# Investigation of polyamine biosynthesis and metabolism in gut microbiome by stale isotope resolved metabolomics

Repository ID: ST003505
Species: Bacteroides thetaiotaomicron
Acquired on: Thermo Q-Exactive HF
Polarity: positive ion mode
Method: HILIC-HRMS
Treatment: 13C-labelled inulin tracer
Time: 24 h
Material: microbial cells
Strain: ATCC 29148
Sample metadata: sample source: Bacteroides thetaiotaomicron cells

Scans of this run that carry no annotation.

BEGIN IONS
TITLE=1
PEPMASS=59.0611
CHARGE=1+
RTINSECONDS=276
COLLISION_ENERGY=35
53.7546 2
59.0612 100
END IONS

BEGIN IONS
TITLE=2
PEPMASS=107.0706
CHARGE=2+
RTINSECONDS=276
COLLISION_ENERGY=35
60.0451 10
62.0937 6
64.7081 7
64.7940 8
64.8656 6
67.3302 8
67.4499 8
70.2457 7
71.7272 7
73.0496 8
73.1478 8
73.1761 7
73.2397 7
79.0549 100
80.0581 9
83.3294 8
86.1511 7
91.1172 7
91.2097 7
100.0570 7
109.8412 7
116.7555 8
140.2289 7
166.3334 8
203.6362 25
203.6457 9
214.3370 7
END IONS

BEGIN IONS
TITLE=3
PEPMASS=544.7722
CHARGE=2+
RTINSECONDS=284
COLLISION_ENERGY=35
86.0606 88
86.0970 15
120.0810 70
127.0867 16
129.1022 20
143.0816 43
147.1127 13
155.0815 21
171.0764 85
177.1023 68
187.0712 14
205.0974 11
217.1183 12
226.1545 13
242.1134 23
244.0928 18
244.1655 35
301.1864 41
328.1610 12
357.1397 21
372.2240 19
442.7271 100
443.2289 70
528.3141 28
643.3398 29
714.3763 20
771.4015 30
884.4439 11
END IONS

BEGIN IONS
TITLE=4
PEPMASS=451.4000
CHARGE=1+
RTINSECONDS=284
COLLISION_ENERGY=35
114.0665 100
END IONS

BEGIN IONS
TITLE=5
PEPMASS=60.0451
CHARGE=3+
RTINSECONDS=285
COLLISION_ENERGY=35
60.0452 100
62.3127 2
62.3828 2
63.2262 2
64.7035 2
64.7513 3
64.8073 2
64.8179 2
64.8477 2
67.5046 2
70.2318 2
75.5095 2
79.6479 2
83.1749 3
90.5086 2
95.4776 2
100.3934 2
121.2625 2
122.0682 2
123.0223 2
END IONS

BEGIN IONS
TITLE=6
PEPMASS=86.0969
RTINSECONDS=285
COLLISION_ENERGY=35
53.0030 15
55.9409 7
58.0660 7
69.0707 27
86.0970 100
END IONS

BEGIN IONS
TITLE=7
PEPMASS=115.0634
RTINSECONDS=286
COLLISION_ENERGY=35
62.9019 16
70.0658 26
86.0718 100
104.0822 38
115.0634 49
END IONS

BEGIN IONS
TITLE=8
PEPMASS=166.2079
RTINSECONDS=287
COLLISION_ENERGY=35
120.0809 100
121.0843 6
END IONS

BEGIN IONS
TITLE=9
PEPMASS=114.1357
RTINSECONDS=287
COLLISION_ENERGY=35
72.0451 9
86.0718 100
104.0822 27
END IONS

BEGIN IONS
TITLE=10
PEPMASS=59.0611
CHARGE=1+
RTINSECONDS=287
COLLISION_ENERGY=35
51.7268 3
57.4044 3
59.0611 100
END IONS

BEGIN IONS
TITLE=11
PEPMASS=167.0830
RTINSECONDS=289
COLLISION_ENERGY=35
120.0810 100
121.0843 18
END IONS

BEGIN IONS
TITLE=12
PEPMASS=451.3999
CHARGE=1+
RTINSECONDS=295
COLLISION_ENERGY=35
114.0665 100
END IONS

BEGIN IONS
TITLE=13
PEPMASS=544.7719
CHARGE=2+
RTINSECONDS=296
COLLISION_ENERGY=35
84.0814 10
86.0606 84
86.0969 9
101.0714 8
120.0810 64
127.0867 17
129.1025 18
143.0818 35
155.0816 17
171.0763 65
177.1022 59
226.1552 12
230.1138 10
242.1135 22
244.0928 10
244.1655 26
260.1238 10
301.1867 30
357.1404 14
372.2234 25
442.7273 100
443.2287 46
528.3148 16
643.3405 15
714.3787 14
771.3995 29
772.4012 16
884.4440 14
END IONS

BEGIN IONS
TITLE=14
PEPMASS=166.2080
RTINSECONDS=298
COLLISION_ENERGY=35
120.0809 100
121.0843 5
END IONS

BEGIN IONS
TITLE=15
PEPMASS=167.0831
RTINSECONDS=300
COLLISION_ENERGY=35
120.0810 100
121.0843 19
END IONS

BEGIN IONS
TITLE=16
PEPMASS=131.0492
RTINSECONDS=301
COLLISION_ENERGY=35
86.0969 100
103.0546 13
END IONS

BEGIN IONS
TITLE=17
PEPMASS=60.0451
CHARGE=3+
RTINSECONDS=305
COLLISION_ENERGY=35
51.2061 2
51.6290 2
60.0452 100
62.4297 2
62.4377 3
62.5272 2
64.8459 2
64.8599 2
64.8762 2
64.9109 2
67.5317 2
67.5338 2
70.2730 2
70.3189 2
72.8635 2
73.2388 2
73.2802 2
76.2845 2
84.0484 2
88.9089 3
95.5707 3
105.5378 2
146.9582 3
152.6858 2
161.3073 2
162.5631 2
END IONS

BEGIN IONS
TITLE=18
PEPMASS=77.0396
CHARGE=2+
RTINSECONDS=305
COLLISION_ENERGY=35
55.9520 60
57.8923 66
59.7919 57
60.1621 67
60.2907 67
62.5620 58
62.6338 58
64.8524 61
64.9489 84
64.9641 65
64.9741 72
67.0048 57
67.5987 100
67.6006 71
70.3140 93
70.3203 85
70.3853 75
70.4483 72
70.4731 77
73.3506 72
73.4411 72
74.8760 59
87.2358 58
87.2809 56
END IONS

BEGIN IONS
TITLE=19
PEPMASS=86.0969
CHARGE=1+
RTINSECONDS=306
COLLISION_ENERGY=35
53.0030 13
57.0446 7
69.0705 47
76.9337 7
86.0970 100
END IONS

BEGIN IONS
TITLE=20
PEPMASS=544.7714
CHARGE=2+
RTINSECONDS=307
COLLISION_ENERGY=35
84.0814 14
86.0606 100
86.0970 11
120.0810 56
127.0868 16
129.1022 26
143.0815 42
147.1130 12
155.0817 16
171.0763 68
177.1023 61
204.7195 9
242.1138 27
244.0930 10
244.1654 29
256.1438 10
260.1244 17
301.1875 40
357.1402 12
372.2234 27
442.7271 99
443.2287 52
528.3132 19
643.3406 23
714.3779 17
771.3987 26
772.4003 13
884.4471 13
END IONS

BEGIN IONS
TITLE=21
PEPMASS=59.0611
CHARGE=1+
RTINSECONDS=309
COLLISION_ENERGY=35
50.0976 3
59.0611 100
END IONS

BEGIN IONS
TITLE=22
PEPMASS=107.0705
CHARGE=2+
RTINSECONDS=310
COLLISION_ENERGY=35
50.8227 5
54.0407 6
54.3093 6
55.8946 6
58.0658 8
60.2814 5
61.2179 6
64.9257 6
64.9678 5
64.9872 5
67.5270 5
67.5540 5
70.3997 6
70.4186 6
73.4288 6
79.0548 100
79.7422 6
92.1440 6
104.5964 6
110.6676 6
185.8610 6
202.3277 5
END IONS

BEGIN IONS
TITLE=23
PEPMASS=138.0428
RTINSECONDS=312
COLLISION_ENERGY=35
94.0405 59
110.0352 100
119.0354 73
121.0399 29
138.0428 92
END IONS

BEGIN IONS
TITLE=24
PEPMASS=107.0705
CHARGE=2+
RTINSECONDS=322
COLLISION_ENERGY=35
52.6780 22
53.9227 25
58.0659 30
62.5561 32
64.9666 33
64.9873 28
65.0142 31
65.5036 23
67.4520 24
70.4061 28
70.4536 27
73.3644 29
76.5034 28
76.5676 33
79.0547 100
83.7546 24
88.8959 24
90.0929 25
90.8047 23
101.9366 25
103.0507 26
111.0909 24
154.3795 25
160.5220 25
177.5904 25
204.4232 77
END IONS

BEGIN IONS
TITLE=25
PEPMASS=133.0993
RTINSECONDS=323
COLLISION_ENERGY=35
86.0970 100
87.1004 18
END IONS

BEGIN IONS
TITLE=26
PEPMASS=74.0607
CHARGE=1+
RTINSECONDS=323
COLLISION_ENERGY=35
56.0503 96
57.0343 37
74.0607 100
END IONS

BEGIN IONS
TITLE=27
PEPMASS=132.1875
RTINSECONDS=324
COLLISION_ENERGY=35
86.0970 100
END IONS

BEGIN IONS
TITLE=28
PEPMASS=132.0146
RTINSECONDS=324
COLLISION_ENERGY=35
86.0969 100
END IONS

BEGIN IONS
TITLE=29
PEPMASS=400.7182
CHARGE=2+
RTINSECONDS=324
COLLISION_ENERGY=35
70.0658 47
84.0813 80
86.0971 19
124.0871 34
127.0869 13
129.1023 100
130.1058 7
132.1021 7
136.0758 18
155.0814 15
170.0924 88
183.1493 16
193.1337 20
204.3920 11
215.1391 8
235.1195 8
247.1442 9
255.1383 7
263.1137 9
274.1543 8
281.1237 23
288.2035 13
299.1351 21
304.8640 9
304.8841 7
317.1138 9
412.2187 7
509.2705 23
END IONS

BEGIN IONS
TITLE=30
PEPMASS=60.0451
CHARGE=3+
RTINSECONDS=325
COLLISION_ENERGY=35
51.5469 2
54.1094 2
54.1316 3
56.0722 2
56.0941 2
56.0988 2
58.1902 2
58.2155 3
58.2410 2
60.0451 100
62.1454 2
62.7076 2
62.7972 2
62.8077 2
76.8456 2
88.0634 2
97.4473 2
111.8638 2
137.8239 2
151.3260 2
179.0719 2
END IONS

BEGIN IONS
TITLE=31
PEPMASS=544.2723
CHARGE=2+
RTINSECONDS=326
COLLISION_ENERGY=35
84.0813 17
86.0606 49
86.0969 22
120.0811 29
125.0711 11
127.0867 75
129.1023 54
143.0815 17
147.1128 17
155.0815 100
171.0761 32
177.1021 25
187.1082 10
226.1188 55
226.1542 10
230.1135 18
242.1133 13
244.1292 45
244.1654 18
260.1241 20
301.1502 81
301.1873 14
304.8706 14
357.1404 9
372.2240 12
442.7272 39
528.3132 11
771.3986 13
END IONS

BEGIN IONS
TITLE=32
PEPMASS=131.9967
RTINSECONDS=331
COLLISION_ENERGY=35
86.0969 100
END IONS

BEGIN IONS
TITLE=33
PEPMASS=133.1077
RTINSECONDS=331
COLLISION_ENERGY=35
86.0969 100
87.1003 20
END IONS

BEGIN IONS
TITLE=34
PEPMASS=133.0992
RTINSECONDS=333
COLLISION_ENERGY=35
86.0970 100
87.1004 16
END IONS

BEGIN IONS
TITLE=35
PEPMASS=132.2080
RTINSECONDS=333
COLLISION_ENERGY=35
86.0969 100
END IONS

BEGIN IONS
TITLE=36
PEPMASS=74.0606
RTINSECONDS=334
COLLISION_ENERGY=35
56.0502 100
57.0342 33
74.0607 96
END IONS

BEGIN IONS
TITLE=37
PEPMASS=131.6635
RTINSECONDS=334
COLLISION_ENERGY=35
86.0970 100
END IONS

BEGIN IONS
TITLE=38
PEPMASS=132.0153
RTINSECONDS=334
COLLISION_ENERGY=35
86.0970 100
END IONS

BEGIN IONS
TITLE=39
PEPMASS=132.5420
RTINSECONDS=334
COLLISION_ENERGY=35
86.0970 100
87.1003 5
END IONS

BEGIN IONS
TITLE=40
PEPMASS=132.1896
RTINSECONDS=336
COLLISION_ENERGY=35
86.0970 100
87.1003 4
END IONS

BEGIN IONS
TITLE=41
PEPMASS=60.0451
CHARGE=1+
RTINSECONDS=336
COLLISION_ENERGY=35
54.0001 4
55.9570 3
56.0054 3
57.5425 3
60.0452 100
END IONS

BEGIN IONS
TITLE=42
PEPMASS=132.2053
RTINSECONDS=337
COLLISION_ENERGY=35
86.0970 100
END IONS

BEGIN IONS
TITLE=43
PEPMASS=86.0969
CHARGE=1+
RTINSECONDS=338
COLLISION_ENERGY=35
53.0030 10
57.0581 7
69.0705 19
70.9945 7
79.9710 8
86.0969 100
END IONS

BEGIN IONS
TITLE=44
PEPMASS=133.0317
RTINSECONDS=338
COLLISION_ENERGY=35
86.0970 100
87.1003 8
END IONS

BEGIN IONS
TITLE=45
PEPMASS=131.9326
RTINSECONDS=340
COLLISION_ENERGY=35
86.0970 100
END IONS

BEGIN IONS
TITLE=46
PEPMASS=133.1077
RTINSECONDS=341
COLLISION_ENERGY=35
86.0969 100
87.1003 23
END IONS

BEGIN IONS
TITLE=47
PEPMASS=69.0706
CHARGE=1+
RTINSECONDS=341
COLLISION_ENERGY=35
50.7558 85
50.8796 69
56.1618 78
60.4525 81
61.1856 67
62.5763 89
64.9615 100
65.2133 74
65.2152 84
END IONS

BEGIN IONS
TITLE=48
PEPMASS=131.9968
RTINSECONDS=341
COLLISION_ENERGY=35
86.0970 100
END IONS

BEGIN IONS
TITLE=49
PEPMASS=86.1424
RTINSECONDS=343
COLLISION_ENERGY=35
53.0030 23
57.0580 21
58.0624 13
58.9381 12
69.0706 100
END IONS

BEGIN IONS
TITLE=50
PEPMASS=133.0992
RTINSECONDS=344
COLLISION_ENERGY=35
86.0969 100
87.1003 17
END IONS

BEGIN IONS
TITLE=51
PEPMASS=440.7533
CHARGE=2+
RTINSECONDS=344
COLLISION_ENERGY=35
70.0658 100
72.0814 32
86.0607 7
86.0969 49
104.0710 10
110.0716 12
116.0709 8
127.0867 72
132.1020 75
141.1026 17
155.0814 57
156.0767 10
169.0973 14
173.0920 8
226.1184 9
255.1450 13
268.1291 7
286.1399 11
312.1655 17
325.1504 9
329.1927 9
362.7082 47
363.2103 22
428.2620 8
499.2997 7
556.3181 33
557.3222 13
627.3570 32
END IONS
